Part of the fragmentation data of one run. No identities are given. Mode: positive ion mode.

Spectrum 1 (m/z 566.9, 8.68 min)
80.6|9;159.0|41;227.0|100;254.3|9;
294.9|20;330.3|8;362.9|59;430.9|45;
530.5|10;563.9|9

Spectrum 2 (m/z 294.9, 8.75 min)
71.7|7;83.7|7;142.0|7;159.0|100;
160.1|19;161.1|7;227.0|75;293.2|10;
293.3|7;295.1|10

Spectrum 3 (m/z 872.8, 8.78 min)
159.0|20;227.0|100;242.9|12;362.9|37;
430.9|26;566.9|13;702.9|16;734.8|13;
869.6|12;873.1|13

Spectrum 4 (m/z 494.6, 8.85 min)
159.0|2;227.0|22;354.9|2;362.9|7;
388.8|3;402.9|3;425.1|3;464.2|3;
492.3|4;494.6|100

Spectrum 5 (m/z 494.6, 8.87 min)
159.0|3;227.0|12;270.3|4;300.3|3;
362.9|4;364.8|3;373.7|3;444.1|3;
492.5|2;494.6|100

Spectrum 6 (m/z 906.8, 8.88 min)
227.0|100;294.9|23;362.9|26;404.9|19;
430.9|32;498.9|19;566.9|20;634.9|26;
702.9|29;770.9|20

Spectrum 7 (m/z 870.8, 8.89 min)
159.0|12;227.0|100;362.9|20;430.9|39;
442.0|11;498.9|14;566.9|16;634.9|23;
867.6|15;868.6|19

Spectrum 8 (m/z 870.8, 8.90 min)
159.0|17;227.0|100;362.9|19;430.9|31;
498.9|22;566.9|23;567.9|14;634.9|22;
770.8|17;867.6|14

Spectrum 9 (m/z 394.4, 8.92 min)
159.0|7;160.0|7;189.0|6;200.2|7;
226.9|11;278.9|6;392.4|6;394.2|10;
394.3|8;394.4|100

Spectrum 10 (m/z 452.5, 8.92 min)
181.1|11;184.9|12;195.6|10;245.9|11;
400.1|11;450.3|10;450.3|13;450.3|12;
452.3|15;452.5|100

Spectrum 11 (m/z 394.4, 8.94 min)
133.7|6;156.1|6;159.0|32;227.0|35;
228.0|14;315.2|7;394.2|9;394.2|8;
394.3|7;394.4|100

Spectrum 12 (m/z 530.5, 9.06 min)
159.0|15;227.0|61;294.9|10;362.9|12;
430.9|10;465.2|7;494.3|7;527.3|8;
530.4|16;530.5|100

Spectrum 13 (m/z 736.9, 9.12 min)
58.9|9;159.0|15;214.6|10;227.0|100;
228.0|14;263.1|11;362.9|18;430.9|49;
498.9|14;566.9|11

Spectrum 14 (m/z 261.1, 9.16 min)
93.9|7;113.6|6;130.1|6;189.0|10;
193.1|5;258.3|6;259.0|5;259.3|11;
261.0|9;261.1|100

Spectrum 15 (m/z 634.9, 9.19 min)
159.0|27;227.0|92;228.0|16;294.9|24;
362.9|100;430.9|52;431.9|14;498.9|30;
566.9|13;632.6|13

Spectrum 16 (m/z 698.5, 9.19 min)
159.0|14;227.0|100;362.9|33;430.9|29;
498.9|18;566.9|24;694.5|12;696.7|20;
698.5|41;698.7|14

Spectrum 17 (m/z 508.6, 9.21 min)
79.0|5;204.1|5;206.0|6;226.9|8;
269.0|5;284.3|9;293.0|6;371.2|6;
408.5|6;508.6|100

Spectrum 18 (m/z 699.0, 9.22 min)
121.4|9;159.0|16;227.0|100;294.9|18;
362.9|26;430.9|38;488.1|11;498.9|12;
566.9|19;699.0|28

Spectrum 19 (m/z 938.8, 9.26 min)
159.0|25;227.0|100;283.3|8;294.9|16;
362.9|27;363.9|11;430.9|22;684.5|9;
702.9|11;770.8|10

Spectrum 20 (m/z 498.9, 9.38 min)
159.0|16;227.0|100;228.0|7;294.9|10;
362.9|21;388.8|5;430.9|15;495.6|18;
496.6|10;496.8|5

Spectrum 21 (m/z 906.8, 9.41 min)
159.0|15;227.0|100;362.9|47;430.9|34;
498.9|24;566.9|18;634.9|14;702.9|19;
771.9|15;904.6|10

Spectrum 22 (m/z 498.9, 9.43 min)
159.0|22;205.9|6;227.0|100;293.0|7;
294.9|8;362.9|21;495.6|16;496.3|9;
496.8|8;497.3|7

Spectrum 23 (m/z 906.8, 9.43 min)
159.0|24;227.0|100;362.9|30;430.9|21;
498.9|18;566.9|9;634.9|29;702.9|29;
770.8|38;771.8|11

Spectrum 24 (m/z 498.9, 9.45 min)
159.0|20;166.6|7;227.0|100;254.3|9;
294.9|17;362.9|32;363.9|7;430.9|10;
495.6|16;496.6|11

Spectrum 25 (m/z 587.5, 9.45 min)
192.1|7;227.0|13;267.0|7;353.9|7;
374.2|7;584.4|12;585.9|9;587.4|10;
587.5|100;587.6|15

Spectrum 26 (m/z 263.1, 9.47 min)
76.2|6;116.7|6;195.5|7;233.1|7;
249.1|7;261.0|8;261.1|100;263.1|82;
263.2|6;263.2|9

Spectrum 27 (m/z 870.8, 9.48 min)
226.9|100;294.9|9;355.2|9;362.9|20;
430.9|28;498.9|10;566.9|18;596.9|7;
702.9|11;830.0|7

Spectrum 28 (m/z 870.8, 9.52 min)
159.0|25;227.0|100;362.9|25;371.2|12;
430.9|55;498.9|21;566.9|18;592.3|12;
867.6|16;868.6|13

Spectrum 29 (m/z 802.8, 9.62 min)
159.0|25;227.0|100;298.9|12;362.9|29;
363.0|14;430.9|27;498.9|39;556.9|12;
566.9|24;799.7|20

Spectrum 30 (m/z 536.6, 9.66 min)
227.0|5;269.0|5;284.3|7;336.9|9;
430.9|6;533.3|5;533.8|9;534.3|5;
534.6|7;536.6|100

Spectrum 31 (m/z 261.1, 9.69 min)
80.5|9;108.0|8;134.0|7;140.1|7;
179.0|11;190.7|7;191.0|9;235.2|7;
259.1|7;261.1|100

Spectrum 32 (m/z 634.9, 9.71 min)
159.0|45;227.0|92;229.0|9;362.9|93;
430.9|100;431.9|7;432.9|9;498.9|18;
566.9|12;632.6|9

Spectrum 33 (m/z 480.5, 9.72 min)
162.1|8;243.9|5;256.3|14;326.3|5;
354.4|6;411.1|6;478.2|5;478.3|7;
478.5|8;480.5|100

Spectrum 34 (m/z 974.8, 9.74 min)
159.0|20;227.0|100;294.9|12;362.9|26;
363.9|10;430.9|18;566.9|13;567.9|12;
702.9|30;838.8|15

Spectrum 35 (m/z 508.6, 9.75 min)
141.1|6;228.2|8;274.7|6;362.9|7;
371.2|26;373.2|6;470.9|6;506.3|6;
508.6|100;508.7|7

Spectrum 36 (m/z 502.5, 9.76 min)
56.4|4;159.0|4;160.0|4;161.0|6;
227.0|9;352.0|4;369.2|5;500.5|6;
502.4|5;502.5|100

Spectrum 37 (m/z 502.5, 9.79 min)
159.0|3;226.9|22;227.9|3;229.0|3;
294.9|3;362.9|8;431.9|3;500.5|4;
502.3|4;502.5|100

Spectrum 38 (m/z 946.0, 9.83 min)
226.9|34;261.8|14;362.9|26;369.2|12;
430.9|16;431.9|12;466.5|100;467.5|22;
468.5|15;771.9|13

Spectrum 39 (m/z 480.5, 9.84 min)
213.1|2;228.2|3;242.3|3;256.3|23;
257.3|4;282.3|3;284.3|4;298.3|2;
470.5|2;480.5|100

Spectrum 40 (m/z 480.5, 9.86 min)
214.2|2;228.2|5;242.3|2;256.3|11;
257.3|3;284.3|3;298.3|3;444.0|2;
478.5|3;480.5|100

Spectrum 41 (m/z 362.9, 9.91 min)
159.0|100;161.0|7;201.6|7;227.0|98;
228.0|7;265.9|7;361.2|11;361.2|13;
361.3|13;363.3|8

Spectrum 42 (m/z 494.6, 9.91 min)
227.0|58;242.3|10;244.2|10;294.9|14;
362.9|22;425.1|11;426.3|10;492.6|12;
494.6|100;494.6|15

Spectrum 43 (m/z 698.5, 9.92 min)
88.9|8;159.0|27;227.0|100;362.9|26;
430.9|44;499.9|7;566.9|22;634.9|13;
645.4|12;698.5|17

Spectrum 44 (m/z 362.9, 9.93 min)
68.4|7;91.0|8;159.0|43;221.1|7;
227.0|100;228.0|11;262.2|7;361.2|8;
361.3|14;362.7|9

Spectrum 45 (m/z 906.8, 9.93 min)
227.0|100;283.3|10;362.9|26;430.9|21;
498.9|15;566.9|12;634.9|20;635.9|13;
702.9|31;770.9|18

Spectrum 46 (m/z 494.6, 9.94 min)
48.3|5;156.7|6;159.0|15;227.0|36;
242.3|12;362.9|20;434.2|5;490.2|6;
492.5|13;494.6|100

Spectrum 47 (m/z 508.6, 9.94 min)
107.0|8;172.0|10;254.3|10;371.2|16;
439.1|12;489.1|9;505.5|39;506.5|43;
508.5|39;508.6|100

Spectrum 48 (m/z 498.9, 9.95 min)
159.0|21;227.0|100;294.9|11;362.9|24;
463.3|5;495.5|6;495.6|9;496.5|8;
496.6|7;496.8|8

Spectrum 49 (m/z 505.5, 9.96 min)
65.0|12;270.3|14;357.1|12;371.2|20;
372.2|11;502.5|82;502.7|12;503.4|17;
503.5|58;505.5|100

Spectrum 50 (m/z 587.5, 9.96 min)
159.0|8;227.0|12;352.9|12;358.1|8;
554.4|12;555.3|7;584.4|8;585.6|7;
587.4|9;587.6|100

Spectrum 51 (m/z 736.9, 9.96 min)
159.0|25;227.0|100;242.9|19;362.9|31;
395.9|12;430.9|32;498.9|14;566.9|14;
634.9|16;693.6|13

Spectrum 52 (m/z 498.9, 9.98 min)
159.0|23;160.0|8;227.0|100;362.9|16;
364.9|7;430.9|9;495.5|8;495.6|10;
496.5|6;497.3|7

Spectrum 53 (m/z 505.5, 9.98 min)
59.1|15;243.9|15;256.3|15;305.2|15;
371.2|59;377.9|16;502.5|91;503.5|51;
503.6|16;505.5|100

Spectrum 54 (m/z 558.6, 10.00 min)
164.9|8;217.1|9;227.0|15;352.9|9;
354.9|9;371.2|12;479.5|12;516.5|17;
534.3|10;558.6|100

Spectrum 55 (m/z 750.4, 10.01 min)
227.0|9;498.9|9;693.3|9;696.4|9;
709.4|100;710.4|51;711.4|78;712.4|38;
746.8|17;747.8|12

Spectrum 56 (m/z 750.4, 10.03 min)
159.0|4;226.9|4;362.9|5;693.4|5;
709.4|100;710.4|39;711.4|46;712.4|22;
746.8|4;747.9|7

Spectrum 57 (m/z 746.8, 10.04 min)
159.0|4;227.0|7;362.9|4;653.3|3;
693.4|7;694.3|6;709.4|100;710.4|17;
711.4|14;746.8|10

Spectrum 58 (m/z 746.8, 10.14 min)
693.4|6;709.4|100;710.4|39;711.4|15

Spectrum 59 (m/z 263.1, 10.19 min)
135.1|6;162.1|5;181.0|9;219.9|4;
220.2|5;239.8|5;242.9|5;261.0|6;
261.1|57;263.1|100

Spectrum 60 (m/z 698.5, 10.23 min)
174.9|7;227.0|100;228.0|8;289.9|7;
294.9|14;362.9|42;430.9|68;498.9|12;
566.9|32;634.9|8

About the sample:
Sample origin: Cyanobacteria
MS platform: maXis
Preparation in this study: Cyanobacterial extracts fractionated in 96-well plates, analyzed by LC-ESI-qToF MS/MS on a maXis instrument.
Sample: method: LC-ESI-qToF MS/MS, maXis
Project: Cyanobacteria
Accession: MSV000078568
